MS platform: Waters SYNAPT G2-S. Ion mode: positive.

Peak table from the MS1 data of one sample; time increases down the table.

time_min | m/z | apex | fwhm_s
8.57 | 216.941 | 1.9e2 | 16
8.57 | 254.867 | 1.7e2 | 24
8.57 | 184.993 | 1.4e2 | 11
8.57 | 154.983 | 1.4e2 | 19
8.57 | 185.912 | 1.1e2 | 28
8.57 | 185.005 | 1.0e2 | 18
8.57 | 177.913 | 8.7e1 | 13
8.59 | 148.953 | 1.3e2 | 14
8.59 | 221.153 | 1.3e2 | 7
8.59 | 152.904 | 1.2e2 | 23
8.59 | 137.003 | 1.2e2 | 12
8.59 | 122.019 | 1.1e2 | 10
8.59 | 173.096 | 1.0e2 | 8
8.59 | 112.967 | 8.9e1 | 11
8.60 | 271.242 | 1.7e2 | 12
8.60 | 256.264 | 1.3e2 | 17
8.60 | 158.154 | 8.7e1 | 17
8.62 | 114.968 | 2.0e2 | 10
8.62 | 160.976 | 1.5e2 | 29
8.62 | 190.943 | 1.5e2 | 27
8.62 | 179.912 | 1.2e2 | 11
8.62 | 252.143 | 1.0e2 | 15
8.62 | 221.075 | 1.0e2 | 17
8.62 | 241.884 | 9.9e1 | 9
8.62 | 210.903 | 9.1e1 | 11
8.62 | 187.935 | 7.9e1 | 22
8.64 | 152.980 | 2.0e2 | 67
8.64 | 211.940 | 1.9e2 | 8
8.64 | 164.930 | 1.6e2 | 22
8.64 | 193.130 | 1.5e2 | 10
8.64 | 203.015 | 1.4e2 | 28
8.64 | 172.994 | 1.4e2 | 12
8.64 | 269.917 | 1.2e2 | 11
8.64 | 212.939 | 1.0e2 | 13
8.64 | 206.869 | 8.8e1 | 5
8.64 | 258.951 | 7.5e1 | 10
8.66 | 198.918 | 2.3e2 | 9
8.66 | 136.931 | 2.2e2 | 11
8.66 | 215.125 | 2.0e2 | 11
8.66 | 196.133 | 1.7e2 | 28
8.66 | 136.953 | 1.3e2 | 25
8.66 | 226.924 | 1.1e2 | 18
8.67 | 264.912 | 2.0e2 | 29
8.67 | 172.952 | 1.6e2 | 21
8.67 | 414.269 | 1.6e2 | 55
8.67 | 250.963 | 1.5e2 | 20
8.67 | 152.931 | 1.2e2 | 8
8.67 | 111.968 | 1.1e2 | 28
8.67 | 221.163 | 9.8e1 | 9
8.67 | 188.937 | 9.7e1 | 12
8.67 | 229.235 | 9.1e1 | 12
8.67 | 148.935 | 8.8e1 | 12
8.70 | 156.077 | 1.1e2 | 14
8.72 | 192.941 | 1.8e2 | 12
8.72 | 210.951 | 1.6e2 | 7
8.72 | 156.890 | 1.4e2 | 24
8.72 | 190.872 | 1.4e2 | 32
8.72 | 172.095 | 1.3e2 | 7
8.72 | 318.051 | 1.3e2 | 7
8.72 | 114.091 | 1.3e2 | 10
8.72 | 215.931 | 1.2e2 | 9
8.72 | 260.916 | 1.2e2 | 14
8.72 | 192.981 | 1.1e2 | 35
8.72 | 296.846 | 1.1e2 | 6
8.72 | 144.958 | 8.8e1 | 13
8.73 | 185.115 | 2.3e2 | 15
8.73 | 276.909 | 1.9e2 | 6
8.73 | 204.945 | 1.9e2 | 12
8.73 | 144.997 | 1.7e2 | 13
8.73 | 194.941 | 1.6e2 | 18
8.73 | 186.892 | 1.4e2 | 6
8.73 | 172.986 | 1.4e2 | 7
8.73 | 220.936 | 1.4e2 | 25
8.73 | 180.975 | 1.4e2 | 35
8.73 | 258.884 | 9.0e1 | 11
8.73 | 195.121 | 9.0e1 | 15
8.75 | 158.974 | 2.2e2 | 13
8.75 | 157.046 | 1.4e2 | 18
8.75 | 194.909 | 1.2e2 | 13
8.75 | 134.920 | 1.0e2 | 13
8.77 | 142.984 | 2.0e2 | 23
8.77 | 136.990 | 1.9e2 | 25
8.78 | 213.161 | 1.3e2 | 6
8.78 | 220.060 | 1.1e2 | 18
8.78 | 221.154 | 1.1e2 | 11
8.80 | 160.120 | 1.7e2 | 8
8.80 | 116.964 | 1.7e2 | 15
8.80 | 270.886 | 1.2e2 | 10
8.80 | 276.896 | 1.1e2 | 15
8.80 | 134.060 | 1.1e2 | 7
8.80 | 193.941 | 1.1e2 | 20
8.80 | 115.965 | 9.3e1 | 9
8.82 | 216.941 | 1.6e2 | 13
8.82 | 157.083 | 1.3e2 | 22
8.82 | 102.948 | 1.3e2 | 25
8.82 | 176.948 | 1.1e2 | 29
8.82 | 190.964 | 1.1e2 | 24
8.82 | 238.944 | 1.0e2 | 9
8.82 | 111.023 | 9.6e1 | 7
8.82 | 218.961 | 8.8e1 | 7
8.85 | 260.900 | 1.1e2 | 16
8.85 | 210.951 | 1.1e2 | 15
8.85 | 278.906 | 9.8e1 | 9
8.85 | 183.193 | 9.5e1 | 18
8.85 | 118.980 | 9.4e1 | 5
8.86 | 146.996 | 1.4e2 | 34
8.86 | 173.096 | 8.5e1 | 7
8.86 | 282.884 | 8.1e1 | 18
8.88 | 233.073 | 1.8e2 | 20
8.88 | 169.089 | 1.3e2 | 18
8.88 | 274.878 | 9.8e1 | 5
8.88 | 201.046 | 8.8e1 | 7
8.90 | 203.904 | 1.3e2 | 32
8.90 | 171.977 | 1.1e2 | 14
8.90 | 132.102 | 1.1e2 | 8
8.90 | 258.862 | 1.1e2 | 11
8.90 | 256.899 | 9.6e1 | 14
8.91 | 154.931 | 2.2e2 | 12
8.91 | 195.922 | 2.1e2 | 18
8.91 | 184.930 | 2.0e2 | 10
8.91 | 116.931 | 1.9e2 | 12
8.91 | 176.914 | 1.8e2 | 12
8.91 | 215.930 | 1.4e2 | 6
8.91 | 226.893 | 1.4e2 | 24
8.91 | 196.132 | 1.3e2 | 12
8.91 | 218.938 | 1.3e2 | 10
8.91 | 269.920 | 9.5e1 | 15
8.93 | 213.888 | 1.7e2 | 28
8.93 | 214.914 | 1.4e2 | 8
8.93 | 228.946 | 1.4e2 | 38
8.93 | 232.907 | 1.3e2 | 14
8.93 | 226.875 | 1.3e2 | 13
8.93 | 178.949 | 1.1e2 | 7
8.93 | 274.895 | 1.0e2 | 15
8.93 | 256.884 | 1.0e2 | 7
8.93 | 171.013 | 1.0e2 | 12
8.95 | 153.003 | 1.5e2 | 7
8.95 | 193.907 | 1.3e2 | 13
8.95 | 184.993 | 1.2e2 | 14
8.95 | 186.923 | 1.2e2 | 6
8.95 | 122.973 | 1.1e2 | 22
8.95 | 208.916 | 1.0e2 | 12
8.95 | 112.053 | 7.9e1 | 6
8.97 | 133.101 | 1.5e2 | 14
8.97 | 229.236 | 1.2e2 | 18
8.99 | 220.906 | 2.1e2 | 13
8.99 | 169.925 | 2.1e2 | 14
8.99 | 258.864 | 1.6e2 | 22
8.99 | 212.934 | 1.5e2 | 33
8.99 | 276.902 | 1.4e2 | 16
8.99 | 195.119 | 1.4e2 | 53
8.99 | 162.878 | 1.2e2 | 44
8.99 | 157.962 | 1.1e2 | 12
8.99 | 300.875 | 8.3e1 | 12
8.99 | 172.921 | 7.4e1 | 7
9.01 | 244.935 | 1.9e2 | 49
9.01 | 254.868 | 1.8e2 | 51
9.01 | 186.966 | 1.7e2 | 96
9.01 | 184.957 | 1.6e2 | 12
9.01 | 144.997 | 1.3e2 | 17
9.01 | 111.024 | 1.0e2 | 7
9.01 | 302.821 | 1.0e2 | 7
9.01 | 244.867 | 8.6e1 | 7
9.03 | 270.916 | 1.5e2 | 32
9.03 | 168.955 | 1.1e2 | 17
9.03 | 186.185 | 1.1e2 | 17
9.04 | 142.985 | 2.3e2 | 12
9.04 | 172.953 | 1.0e2 | 12
9.04 | 156.076 | 1.0e2 | 11
9.04 | 186.900 | 8.8e1 | 18
9.06 | 173.132 | 2.2e2 | 18
9.06 | 251.122 | 2.0e2 | 18
9.06 | 298.082 | 1.8e2 | 7
9.06 | 207.032 | 1.5e2 | 7
9.06 | 150.027 | 1.2e2 | 10
9.06 | 279.158 | 1.2e2 | 10
9.06 | 145.065 | 1.1e2 | 6
9.06 | 153.067 | 9.1e1 | 6
9.08 | 130.981 | 2.1e2 | 26
9.08 | 191.084 | 1.5e2 | 12
9.08 | 203.015 | 1.4e2 | 16
9.08 | 257.878 | 1.3e2 | 25
9.08 | 241.884 | 1.0e2 | 18
9.08 | 258.949 | 8.5e1 | 9
9.10 | 166.946 | 2.1e2 | 18
9.10 | 212.963 | 1.9e2 | 12
9.10 | 191.918 | 1.7e2 | 29
9.10 | 189.988 | 1.5e2 | 10
9.10 | 193.907 | 1.3e2 | 13
9.10 | 176.913 | 1.1e2 | 14
9.10 | 164.915 | 1.0e2 | 16
9.10 | 212.951 | 8.9e1 | 8
9.11 | 264.908 | 2.0e2 | 10
9.11 | 258.883 | 1.8e2 | 9
9.11 | 201.865 | 1.4e2 | 34
9.11 | 318.051 | 1.3e2 | 40
9.11 | 144.959 | 1.3e2 | 15
9.11 | 186.891 | 9.5e1 | 12
9.11 | 273.878 | 9.1e1 | 10
9.11 | 266.888 | 8.4e1 | 16
